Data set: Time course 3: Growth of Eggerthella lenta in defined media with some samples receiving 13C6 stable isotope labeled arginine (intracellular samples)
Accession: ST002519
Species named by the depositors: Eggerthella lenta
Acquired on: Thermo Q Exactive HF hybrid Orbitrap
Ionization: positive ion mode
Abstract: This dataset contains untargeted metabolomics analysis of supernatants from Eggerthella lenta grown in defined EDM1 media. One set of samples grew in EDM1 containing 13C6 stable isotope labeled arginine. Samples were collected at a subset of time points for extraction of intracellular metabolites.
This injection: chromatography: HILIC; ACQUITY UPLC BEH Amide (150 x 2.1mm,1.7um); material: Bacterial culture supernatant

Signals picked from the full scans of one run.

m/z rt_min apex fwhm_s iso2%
73.0761 4.61 2.3e5 228 -
154.1228 4.61 4.3e4 18 -
214.1553 4.61 4.2e4 4 -
214.1123 4.62 3.2e5 5 -
214.1501 4.62 2.5e5 3 -
214.0634 4.62 2.2e5 3 -
141.9671 4.62 1.4e5 30 -
197.1679 4.62 1.2e5 7 -
141.9500 4.62 8.4e4 8 -
196.1514 4.62 7.8e4 12 -
141.9716 4.62 7.1e4 3 -
228.2324 4.62 6.2e4 33 -
183.0012 4.62 5.5e4 30 -
135.1018 4.62 5.1e4 51 -
431.8241 4.62 5.1e4 38 -
227.2196 4.62 4.4e4 17 -
196.1559 4.64 1.0e5 20 -
196.1866 4.64 5.5e4 6 -
98.5121 4.65 7.2e5 5 -
87.0918 4.65 4.7e5 47 -
209.0923 4.65 2.0e5 6 -
182.9950 4.65 1.8e5 34 -
188.1287 4.65 9.3e4 8 -
198.1961 4.65 9.2e4 22 -
198.1949 4.66 8.0e4 22 -
274.2743 4.67 2.2e5 22 -
196.1783 4.67 2.2e5 36 -
215.1049 4.67 1.2e5 8 -
318.7926 4.67 1.1e5 16 -
169.9774 4.67 8.6e4 5 -
260.1510 4.67 4.6e4 35 -
114.9353 4.67 4.5e4 17 -
129.0659 4.68 4.2e4 23 -
218.0912 4.69 5.6e4 9 -
210.1850 4.69 4.8e4 3 -
214.2109 4.69 4.5e4 4 -
214.0351 4.70 2.6e5 6 -
182.1905 4.70 1.7e5 33 -
99.0138 4.70 6.3e4 8 -
322.2857 4.70 5.4e4 26 -
